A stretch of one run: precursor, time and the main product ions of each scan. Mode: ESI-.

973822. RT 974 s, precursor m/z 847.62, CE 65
main peaks (over 20%): [168.04]
other peaks (up to 20%): [169.04]

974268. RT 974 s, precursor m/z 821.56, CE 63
main peaks (over 20%): [168.04,279.22,283.26,281.24,280.23]
other peaks (up to 20%): [284.26,282.24,306.25,169.04,224.06]

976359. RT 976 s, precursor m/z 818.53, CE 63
main peaks (over 20%): [279.23,168.04,283.26,255.23,305.24,281.24,280.23]
other peaks (up to 20%): [306.24,224.06,282.24,256.23,284.26,307.25,303.22]

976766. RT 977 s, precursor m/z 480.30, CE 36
main peaks (over 20%): [255.22]
other peaks (up to 20%): [256.23,224.06,237.22]

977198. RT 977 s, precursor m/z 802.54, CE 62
main peaks (over 20%): [279.22,255.23,281.24,168.04]
other peaks (up to 20%): [280.22,282.24,256.23,224.06,303.23,256.19]

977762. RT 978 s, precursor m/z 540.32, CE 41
main peaks (over 20%): [255.22]
other peaks (up to 20%): [256.23,256.21,224.07,168.04,130.99,502.96,152.99]

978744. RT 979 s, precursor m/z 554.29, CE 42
main peaks (over 20%): [279.23,281.24,283.26,280.23,224.06]
other peaks (up to 20%): [282.24,168.04,283.22,152.99,340.97,242.07,388.98,350.98,108.98]

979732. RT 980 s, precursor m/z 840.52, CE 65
main peaks (over 20%): [255.22,303.22,168.04,281.24,283.26,283.24,224.06,256.23]
other peaks (up to 20%): [279.22,281.20,329.24,305.24,304.23,206.98]

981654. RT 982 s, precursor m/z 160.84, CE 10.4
main peaks (over 20%): [160.84,142.98]
other peaks (up to 20%): [143.85]

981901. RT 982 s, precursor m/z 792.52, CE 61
main peaks (over 20%): [279.22,255.22,281.24,168.04,280.23]
other peaks (up to 20%): [224.07,256.23,282.24]

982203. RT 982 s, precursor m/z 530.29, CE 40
main peaks (over 20%): [255.23]
other peaks (up to 20%): [256.23,224.06]

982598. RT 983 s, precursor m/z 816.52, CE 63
main peaks (over 20%): [255.23,279.22,305.24,168.04,303.22,281.24]
other peaks (up to 20%): [256.23,283.26,280.23,224.06,306.24,259.24,283.22,304.23]

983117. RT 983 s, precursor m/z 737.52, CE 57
main peaks (over 20%): [168.04]
other peaks (up to 20%): [169.04]

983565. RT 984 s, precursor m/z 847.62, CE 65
main peaks (over 20%): [168.04]

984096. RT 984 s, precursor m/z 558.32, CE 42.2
main peaks (over 20%): [283.26,284.26]
other peaks (up to 20%): [224.06,281.24,168.03]

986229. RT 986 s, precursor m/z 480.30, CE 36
main peaks (over 20%): [255.23,256.23]
other peaks (up to 20%): [224.06,168.03,400.96,402.98,332.97,440.97]

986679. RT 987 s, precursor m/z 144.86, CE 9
main peaks (over 20%): [144.86,104.98,116.99]
other peaks (up to 20%): [133.06,131.43]

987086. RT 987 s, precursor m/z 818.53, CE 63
main peaks (over 20%): [279.22,168.04,283.26,305.24,255.22,281.24]
other peaks (up to 20%): [280.23,224.06,307.25,256.23,282.24,306.25,303.22,284.25]

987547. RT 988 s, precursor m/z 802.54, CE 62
main peaks (over 20%): [279.23,255.22,281.24,168.04]
other peaks (up to 20%): [280.23,282.25,256.23,303.23,224.06,102.95,172.98]

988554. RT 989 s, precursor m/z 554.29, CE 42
main peaks (over 20%): [279.22,281.24,283.26,280.23,224.06]
other peaks (up to 20%): [282.24,152.99,168.04,340.97,390.97,330.98]

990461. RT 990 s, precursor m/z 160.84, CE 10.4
main peaks (over 20%): [160.84]
other peaks (up to 20%): [109.15,160.92,161.04]

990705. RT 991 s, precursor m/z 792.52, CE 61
main peaks (over 20%): [279.23,255.22,281.24,168.04]
other peaks (up to 20%): [280.22,256.22]

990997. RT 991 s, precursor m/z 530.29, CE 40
main peaks (over 20%): [255.22,256.23]
other peaks (up to 20%): [224.06,168.04]

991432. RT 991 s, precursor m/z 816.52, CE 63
main peaks (over 20%): [279.22,168.04,255.22,305.24,303.23,281.24,283.26]
other peaks (up to 20%): [256.23,224.06,280.22,306.24,259.23,281.21,304.19]

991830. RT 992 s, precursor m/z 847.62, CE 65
main peaks (over 20%): [168.04]

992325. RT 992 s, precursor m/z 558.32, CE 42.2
main peaks (over 20%): [283.26,284.26]
other peaks (up to 20%): [224.06,281.23,282.25]

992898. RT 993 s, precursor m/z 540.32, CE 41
main peaks (over 20%): [255.22,256.23]
other peaks (up to 20%): [224.06,168.04,326.98,152.99,152.98,224.03]

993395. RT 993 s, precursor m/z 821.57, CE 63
main peaks (over 20%): [168.04,279.22,283.26,281.24]
other peaks (up to 20%): [280.23,284.26,282.24,169.04,255.21]

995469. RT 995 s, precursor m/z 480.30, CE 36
main peaks (over 20%): [255.23,256.23]
other peaks (up to 20%): [224.06]

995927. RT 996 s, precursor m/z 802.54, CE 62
main peaks (over 20%): [279.22,255.22,281.24,280.23,168.04]
other peaks (up to 20%): [256.23,282.24,303.21,224.06,256.20,152.99]

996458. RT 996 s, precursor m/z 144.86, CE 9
main peaks (over 20%): [144.87,102.03,144.88,125.00,104.98,104.99,144.95,125.02]

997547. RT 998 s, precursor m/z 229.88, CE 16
main peaks (over 20%): [187.86,185.87,116.99,186.87,149.89,211.87,143.86,190.99,141.86,213.86]
other peaks (up to 20%): [182.98,229.88,151.89,210.98]

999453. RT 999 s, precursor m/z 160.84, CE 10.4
main peaks (over 20%): [160.83,160.80]
other peaks (up to 20%): [118.92,118.03,118.89,118.88]

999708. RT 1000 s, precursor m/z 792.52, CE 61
main peaks (over 20%): [279.23,255.23,281.24,168.04]
other peaks (up to 20%): [280.23,256.23,282.24,256.20,224.06]

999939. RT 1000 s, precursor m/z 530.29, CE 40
main peaks (over 20%): [255.23]
other peaks (up to 20%): [256.23,224.06]

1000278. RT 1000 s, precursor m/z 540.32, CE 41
main peaks (over 20%): [255.22,256.23]
other peaks (up to 20%): [224.06,168.04]

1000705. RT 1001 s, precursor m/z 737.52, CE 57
main peaks (over 20%): [168.04]
other peaks (up to 20%): [169.04]

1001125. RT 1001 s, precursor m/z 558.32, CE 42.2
main peaks (over 20%): [283.26,284.26]
other peaks (up to 20%): [224.06,281.24,290.98]

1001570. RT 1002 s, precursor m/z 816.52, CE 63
main peaks (over 20%): [279.23,255.22,168.04,303.22,305.24,281.24]
other peaks (up to 20%): [256.23,280.23,283.25,224.06,259.24,306.24,242.98,280.20]

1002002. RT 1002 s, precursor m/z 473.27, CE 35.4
main peaks (over 20%): [473.27]
other peaks (up to 20%): [205.15,328.98,457.24,458.24,414.97,189.12,242.98,414.93,456.96,192.98,206.16,278.97,364.97]

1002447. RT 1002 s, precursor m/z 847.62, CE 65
main peaks (over 20%): [168.04]
other peaks (up to 20%): [283.26,169.03]

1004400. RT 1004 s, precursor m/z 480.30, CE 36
main peaks (over 20%): [255.23]
other peaks (up to 20%): [256.23,224.06,318.98,152.99]

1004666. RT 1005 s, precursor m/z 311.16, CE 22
main peaks (over 20%): [311.16,183.01]
other peaks (up to 20%): [184.01,244.98,292.97,272.97,294.98,266.98,272.99,178.98,154.99,206.98,252.99,197.02]

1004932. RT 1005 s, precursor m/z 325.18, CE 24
main peaks (over 20%): [325.18,183.01,242.98]
other peaks (up to 20%): [184.01,304.98,185.01,170.00,264.99,266.98,286.99,240.98,284.99,104.99,197.00]

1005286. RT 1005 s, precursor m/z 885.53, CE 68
main peaks (over 20%): [283.26,241.00,152.99,303.22]
other peaks (up to 20%): [305.24,284.26,304.23,171.00,314.93,488.97,471.95,223.00,243.01,134.98]

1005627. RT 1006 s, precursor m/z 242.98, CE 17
main peaks (over 20%): [242.98,204.98,216.98,128.99,178.99,180.98]
other peaks (up to 20%): [178.97,242.94,216.95,222.99,202.95,222.97,194.98,196.99]

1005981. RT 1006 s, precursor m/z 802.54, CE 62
main peaks (over 20%): [279.23,255.23,281.24,280.23,168.03]
other peaks (up to 20%): [256.23,282.24,224.06,257.24]

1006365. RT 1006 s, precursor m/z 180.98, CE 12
main peaks (over 20%): [180.98,116.99,114.99,104.99,116.96,160.98,115.01,180.95]
other peaks (up to 20%): [165.99,130.98,142.99,161.98,160.96,143.86]

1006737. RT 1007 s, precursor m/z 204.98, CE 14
main peaks (over 20%): [166.99,204.98,125.87,156.98,162.99,140.99,131.01,116.99,170.89,205.15,143.05,177.08,108.98,164.99]

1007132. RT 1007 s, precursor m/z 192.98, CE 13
main peaks (over 20%): [160.84]
other peaks (up to 20%): [158.84,130.99,130.97]

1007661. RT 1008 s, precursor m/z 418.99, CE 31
main peaks (over 20%): [228.98,378.97,278.98,266.98,340.98,328.98,398.97,316.97,198.98,254.98,146.98,294.97,255.00,216.98]

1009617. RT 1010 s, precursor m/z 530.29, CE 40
main peaks (over 20%): [255.23]
other peaks (up to 20%): [256.23,224.06,168.04]

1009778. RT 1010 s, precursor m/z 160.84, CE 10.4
main peaks (over 20%): [160.84]
other peaks (up to 20%): [120.99,142.99,117.92,118.97,161.08,161.10,145.83]

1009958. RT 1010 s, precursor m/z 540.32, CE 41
main peaks (over 20%): [255.23]
other peaks (up to 20%): [256.23,224.06,168.04,152.99]

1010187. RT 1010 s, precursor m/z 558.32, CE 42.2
main peaks (over 20%): [283.26,284.26]
other peaks (up to 20%): [224.06,281.24,168.04]

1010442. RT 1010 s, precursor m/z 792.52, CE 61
main peaks (over 20%): [279.22,255.23,281.24]
other peaks (up to 20%): [168.04,280.23,256.23,281.19,224.06]

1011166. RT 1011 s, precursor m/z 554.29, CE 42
main peaks (over 20%): [279.23,281.24,283.25,224.06,280.23]
other peaks (up to 20%): [282.24,168.04]

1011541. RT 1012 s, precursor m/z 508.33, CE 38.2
main peaks (over 20%): [283.25,284.26]
other peaks (up to 20%): [224.06,168.04,284.22]

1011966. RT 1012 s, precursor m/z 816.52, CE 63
main peaks (over 20%): [279.22,255.23,168.04,305.24,303.22,281.24,256.23]
other peaks (up to 20%): [280.23,304.23,283.26,282.24,224.06,152.99,259.23]

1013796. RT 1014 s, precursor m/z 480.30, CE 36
main peaks (over 20%): [255.23]
other peaks (up to 20%): [256.23,224.06,152.99]

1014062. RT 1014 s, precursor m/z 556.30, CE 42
main peaks (over 20%): [283.26,281.24,284.26]
other peaks (up to 20%): [224.06,282.24,279.22,168.04,152.99,280.23]

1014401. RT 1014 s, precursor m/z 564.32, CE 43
main peaks (over 20%): [279.22,281.24,283.25,280.23]
other peaks (up to 20%): [152.99,224.06,168.04,282.24,242.08,282.21]

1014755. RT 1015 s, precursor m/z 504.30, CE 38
main peaks (over 20%): [279.22,281.24,283.25,224.06]
other peaks (up to 20%): [168.04,282.25,280.22,152.99,280.19]

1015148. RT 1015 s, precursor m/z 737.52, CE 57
main peaks (over 20%): [168.04]
other peaks (up to 20%): [169.04]

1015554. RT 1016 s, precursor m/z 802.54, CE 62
main peaks (over 20%): [279.23,255.23,281.24,168.04]
other peaks (up to 20%): [256.23,224.06,280.21,280.23,105.41,280.19,281.20,428.97,180.10,311.15]

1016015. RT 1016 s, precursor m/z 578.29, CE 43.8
main peaks (over 20%): [303.22,305.24,224.06,303.19,306.24,304.23,242.07]
other peaks (up to 20%): [168.04,152.99,305.19,259.23,224.02,223.03,151.14]

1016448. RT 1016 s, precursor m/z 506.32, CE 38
main peaks (over 20%): [283.26,281.24]
other peaks (up to 20%): [284.26,224.06,168.04,282.24,152.99]

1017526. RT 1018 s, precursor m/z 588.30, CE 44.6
main peaks (over 20%): [305.24,303.23,224.06,303.19,168.04,304.23,306.25,152.99,255.23]
other peaks (up to 20%): [304.21,259.23,312.27,225.07,178.39]

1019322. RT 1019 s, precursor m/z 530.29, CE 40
main peaks (over 20%): [255.23]
other peaks (up to 20%): [256.23,224.06,168.04]

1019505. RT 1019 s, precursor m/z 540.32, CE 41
main peaks (over 20%): [255.22,256.23]
other peaks (up to 20%): [224.06,168.04,152.99]

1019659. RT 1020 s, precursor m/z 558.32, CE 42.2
main peaks (over 20%): [283.26,284.26]
other peaks (up to 20%): [224.06,281.24,152.99,282.24]

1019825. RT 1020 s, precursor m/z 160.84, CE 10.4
main peaks (over 20%): [160.84]
other peaks (up to 20%): [116.92,142.99,160.96]

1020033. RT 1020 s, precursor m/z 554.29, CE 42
main peaks (over 20%): [279.23,281.24,283.26,280.23]
other peaks (up to 20%): [224.06,282.24,168.04,242.07,152.99]

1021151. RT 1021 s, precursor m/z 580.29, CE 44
main peaks (over 20%): [305.24,224.06,303.22]
other peaks (up to 20%): [306.24,306.23,168.04,307.26,152.99,224.04,260.24,186.97,326.98,304.23,259.24]

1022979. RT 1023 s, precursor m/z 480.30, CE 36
main peaks (over 20%): [255.23,256.23]
other peaks (up to 20%): [224.06,257.23]

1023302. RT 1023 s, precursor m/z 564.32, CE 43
main peaks (over 20%): [279.22,281.24,283.26]
other peaks (up to 20%): [280.23,224.06,168.04,152.98,282.21,283.22,224.03]

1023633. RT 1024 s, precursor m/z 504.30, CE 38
main peaks (over 20%): [279.22,281.24,282.24,283.26,280.22]
other peaks (up to 20%): [224.06,168.04,279.18,152.99,224.04,242.07,227.20]

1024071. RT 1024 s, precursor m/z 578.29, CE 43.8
main peaks (over 20%): [303.22,305.24,224.06,168.04]
other peaks (up to 20%): [306.24,152.99,304.23,259.23,205.19,170.99,183.00,390.89,231.17,242.04]

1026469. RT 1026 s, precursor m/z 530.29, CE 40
main peaks (over 20%): [255.22]
other peaks (up to 20%): [256.23,224.06,168.04]

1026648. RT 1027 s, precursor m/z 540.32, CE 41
main peaks (over 20%): [255.22]
other peaks (up to 20%): [256.23,152.99,224.05,224.06]

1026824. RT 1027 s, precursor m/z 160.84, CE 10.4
main peaks (over 20%): [160.84,115.02]
other peaks (up to 20%): [118.02,143.84,143.86,134.04]

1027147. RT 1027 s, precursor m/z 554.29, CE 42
main peaks (over 20%): [279.22,281.24]
other peaks (up to 20%): [224.06,280.22,283.26,282.24,168.04,283.22]

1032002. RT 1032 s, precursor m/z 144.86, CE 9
main peaks (over 20%): [144.86,102.03,104.98,144.83]
other peaks (up to 20%): [101.09,145.02]

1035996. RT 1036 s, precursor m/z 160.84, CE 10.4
main peaks (over 20%): [160.84,143.86]

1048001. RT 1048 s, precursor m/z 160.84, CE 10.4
main peaks (over 20%): [160.84]
other peaks (up to 20%): [116.91,118.92,118.99,120.04,145.84,160.87]

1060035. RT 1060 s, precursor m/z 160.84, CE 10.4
main peaks (over 20%): [160.84,160.82]
other peaks (up to 20%): [143.86,139.78,116.93]

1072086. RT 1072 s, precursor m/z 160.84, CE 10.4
main peaks (over 20%): [160.83,136.92]
other peaks (up to 20%): [116.92,127.86,143.86,102.41]

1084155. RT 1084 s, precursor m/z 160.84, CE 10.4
main peaks (over 20%): [160.84]
other peaks (up to 20%): [133.04,120.93,120.99,114.89,118.92,129.86,123.00,118.03,144.86]

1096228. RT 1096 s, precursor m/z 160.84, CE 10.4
main peaks (over 20%): [160.84,118.01,118.02]
other peaks (up to 20%): [160.99,160.91,133.01,102.99]

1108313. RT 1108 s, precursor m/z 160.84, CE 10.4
main peaks (over 20%): [160.84,160.82]
other peaks (up to 20%): [120.92,116.91,127.87,134.02,161.04,160.87]

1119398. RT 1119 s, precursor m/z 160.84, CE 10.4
main peaks (over 20%): [160.84,118.02,120.93]
other peaks (up to 20%): [160.81,161.07]

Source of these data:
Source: Homo sapiens
Instrument: Agilent 6550 QTOF
Preparation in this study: Chloroform-methanol (2:1) extraction split into aqueous and organic fractions, reconstituted in methanol-water with reserpine internal standard; HILIC and RPLC on Agilent 6550 Q-TOF, positive and negative ionization.
Method: RPLC negative mode
Material: follicular fluid
Sample: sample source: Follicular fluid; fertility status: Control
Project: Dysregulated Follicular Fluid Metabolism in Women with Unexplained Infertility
